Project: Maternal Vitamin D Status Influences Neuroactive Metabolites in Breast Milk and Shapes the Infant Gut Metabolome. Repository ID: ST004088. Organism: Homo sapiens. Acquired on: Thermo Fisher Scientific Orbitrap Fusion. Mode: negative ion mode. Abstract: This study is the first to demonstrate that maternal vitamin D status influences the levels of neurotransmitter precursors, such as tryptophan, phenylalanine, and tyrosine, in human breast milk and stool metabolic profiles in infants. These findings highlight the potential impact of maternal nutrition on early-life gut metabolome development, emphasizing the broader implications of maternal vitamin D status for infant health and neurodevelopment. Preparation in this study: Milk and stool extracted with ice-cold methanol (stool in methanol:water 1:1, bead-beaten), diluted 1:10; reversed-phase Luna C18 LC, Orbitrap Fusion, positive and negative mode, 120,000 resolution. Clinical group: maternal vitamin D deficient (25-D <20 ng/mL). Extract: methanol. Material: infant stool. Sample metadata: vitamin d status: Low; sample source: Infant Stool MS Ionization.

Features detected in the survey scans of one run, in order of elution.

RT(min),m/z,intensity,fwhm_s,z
3.08,197.808,4.8e4,3,-
3.08,225.897,4.4e4,7,-
3.08,195.811,3.7e4,3,-
3.08,564.170,2.4e4,8,1
3.08,162.839,1.9e4,4,-
3.08,160.842,1.5e4,5,-
3.08,251.949,1.5e4,6,-
3.09,163.061,8.5e4,5,-
3.09,117.929,7.5e4,12,-
3.09,112.985,3.7e4,5,-
3.10,158.082,1.2e5,24,-
3.12,289.023,2.0e4,9,-
3.13,115.004,1.6e4,27,-
3.15,129.056,7.3e4,18,-
3.15,145.051,4.2e4,6,-
3.15,114.934,3.1e4,11,-
3.16,118.998,5.0e4,9,-
3.17,207.931,6.6e4,16,-
3.17,121.029,3.5e4,10,-
3.18,163.061,8.3e4,2,-
3.18,231.931,2.8e4,25,-
3.18,323.978,2.7e4,23,-
3.19,575.202,4.5e4,15,-
3.19,352.853,3.8e4,19,-
3.19,110.985,3.2e4,8,-
3.20,190.928,5.4e4,17,-
3.20,277.973,4.0e4,25,-
3.21,163.061,8.5e4,4,-
3.21,202.071,1.7e4,5,-
3.23,117.929,7.2e4,13,-
3.23,117.019,5.4e4,8,-
3.24,191.020,1.9e4,15,-
3.25,635.212,3.3e4,16,-
3.25,586.083,1.7e4,19,-
3.26,118.998,4.6e4,5,-
3.28,630.188,3.0e4,17,1
3.30,261.851,2.7e4,22,1
3.30,470.151,2.3e4,23,-
3.32,145.051,3.7e4,3,-
3.32,144.067,5.2e4,24,-
3.32,218.923,1.7e4,85,-
3.34,143.071,1.5e4,41,-
3.34,121.029,3.5e4,9,1
3.35,144.067,5.3e4,3,-
3.35,118.998,4.5e4,12,-
3.35,605.102,4.4e4,18,-
3.35,112.986,3.8e4,22,-
3.36,578.165,1.8e4,13,1
3.37,111.020,4.1e4,3,-
3.37,372.122,1.8e4,10,-
3.38,145.062,1.9e4,14,-
3.39,158.082,1.1e5,2,-
3.39,577.162,7.3e4,14,-
3.40,151.026,1.6e4,6,-
3.41,111.020,5.8e4,3,-
3.41,412.146,4.1e4,10,1
3.41,382.135,1.8e4,9,1
3.41,531.157,1.6e4,14,-
3.43,649.219,4.1e4,8,-
3.43,488.170,2.9e4,15,-
3.43,202.071,1.6e4,8,-
3.43,242.078,2.6e4,8,1
3.44,633.224,8.5e4,10,1
3.44,145.051,4.4e4,11,1
3.44,187.072,3.5e4,8,-
3.45,577.198,6.8e4,6,1
3.45,121.029,3.8e4,8,-
3.46,269.088,4.2e4,9,-
3.46,233.947,3.5e4,11,-
3.46,569.636,2.4e4,7,2
3.46,262.986,1.5e4,8,-
3.46,310.114,1.5e4,10,-
3.47,283.103,9.3e4,16,-
3.49,188.949,1.9e4,9,-
3.49,231.968,1.7e4,7,-
3.50,171.030,7.1e4,3,-
3.50,117.019,4.9e4,4,-
3.51,567.123,6.7e4,12,1
3.51,118.998,3.5e4,2,-
3.53,114.934,3.4e4,22,-
3.53,350.109,2.2e4,12,1
3.53,103.040,2.0e4,85,-
3.54,144.067,5.9e4,15,-
3.54,215.067,3.5e4,10,-
3.54,202.084,1.5e4,15,-
3.55,167.021,2.4e4,10,-
3.55,127.040,1.6e4,15,-
3.58,117.019,5.5e4,5,-
3.58,145.051,3.8e4,5,-
3.58,280.104,2.2e4,11,-
3.59,133.014,4.8e4,4,-
3.61,118.998,3.6e4,4,-
3.61,121.029,3.5e4,3,-
3.64,129.019,1.1e5,16,1
3.64,300.039,6.4e4,18,-
3.64,245.947,3.4e4,16,-
3.65,118.927,2.3e4,18,-
3.66,133.014,4.4e4,2,-
3.66,174.041,3.0e4,15,-
3.66,622.707,1.7e4,12,-
3.67,145.051,3.7e4,3,-
3.68,267.072,2.6e4,19,-
3.68,277.937,8.0e4,17,-
3.68,121.029,3.6e4,5,-
3.69,246.955,3.1e4,14,-
3.70,117.929,9.2e4,38,-
3.70,575.182,1.6e4,19,-
3.71,119.035,2.8e4,11,-
3.71,117.019,5.8e4,5,-
3.72,232.939,2.2e4,17,-
3.73,202.085,1.5e4,9,-
3.74,144.067,6.0e4,23,-
3.76,115.921,1.8e4,10,-
3.77,207.931,8.3e4,21,-
3.77,112.986,4.3e4,7,-
3.78,114.934,3.9e4,16,-
3.79,277.973,3.8e4,60,-
3.79,181.070,1.6e4,17,-
3.80,145.051,3.6e4,7,-
3.82,117.019,4.8e4,6,-
3.82,121.029,4.0e4,13,-
3.83,291.092,2.9e4,13,-
3.84,256.094,2.5e4,16,-
3.85,119.035,2.6e4,34,-
3.86,117.019,4.9e4,2,-
3.86,114.934,3.9e4,8,-
3.86,162.049,3.6e4,17,1
3.88,207.931,8.9e4,6,-
3.88,259.963,8.9e4,18,-
3.88,305.968,3.7e4,15,-
3.88,260.971,2.7e4,15,-
3.90,145.051,4.1e4,6,1
3.90,202.084,1.6e4,9,-
3.91,117.019,5.4e4,5,-
3.91,115.921,1.8e4,15,-
3.93,207.931,9.8e4,2,-
3.93,323.978,2.4e4,58,-
3.93,118.927,2.3e4,11,-
3.94,133.051,3.4e4,8,-
3.95,322.114,4.8e4,13,1
3.96,118.998,3.5e4,33,-
3.96,117.019,5.4e4,2,-
3.97,114.934,4.3e4,4,-
3.98,202.071,2.1e4,5,-
3.99,145.931,1.1e5,32,-
3.99,133.051,3.5e4,5,-
4.00,202.072,1.7e4,2,-
4.01,112.986,4.1e4,12,-
4.02,145.051,4.1e4,4,-
4.02,117.019,5.5e4,4,1
4.02,121.029,3.8e4,9,1
4.03,207.931,1.1e5,7,-
4.03,633.224,2.4e4,33,-
4.07,207.931,1.0e5,3,-
4.07,203.937,1.5e4,68,-
4.09,145.051,4.3e4,4,-
4.09,151.026,4.0e4,3,-
4.09,114.934,4.2e4,10,-
4.10,275.010,3.5e4,26,-
4.11,145.931,1.1e5,8,-
4.12,145.051,3.7e4,7,-
4.12,117.019,5.3e4,5,-
4.13,437.943,1.7e4,18,-
4.14,202.071,1.5e4,5,-
4.14,151.026,1.1e5,4,-
4.15,145.931,1.1e5,6,-
4.15,207.931,1.1e5,6,-
4.15,276.018,3.5e4,23,-
4.16,128.035,5.0e4,10,1
4.16,118.927,2.5e4,154,-
4.16,146.923,1.8e4,33,-
4.17,321.015,2.3e4,19,-
4.17,202.085,1.5e4,21,-
4.17,117.929,9.6e4,17,-
4.19,144.067,5.9e4,7,-
4.19,202.071,1.9e4,5,-
4.19,117.019,5.3e4,5,1
4.22,207.931,1.2e5,2,1
4.24,121.029,4.0e4,9,-
4.24,123.946,2.0e4,39,-
4.25,207.931,1.1e5,2,1
4.25,155.010,1.8e4,8,-
4.25,145.051,3.6e4,3,-
4.26,144.067,5.3e4,4,-
4.27,336.858,1.7e4,28,-
4.28,236.930,3.6e4,45,-
4.28,146.923,1.6e4,4,-
4.28,216.854,1.7e4,165,-
4.29,121.029,3.9e4,5,-
4.30,144.067,5.6e4,2,-
4.30,166.018,1.6e4,13,-
4.32,202.072,1.6e4,12,-
4.34,117.929,9.5e4,6,-
4.36,261.851,8.1e4,42,-
4.36,243.062,3.0e4,21,1
4.36,192.929,2.2e4,55,-
4.38,233.931,5.2e4,55,-
4.38,236.926,1.6e4,47,-
4.39,112.986,4.4e4,28,-
4.39,119.035,1.7e4,19,-
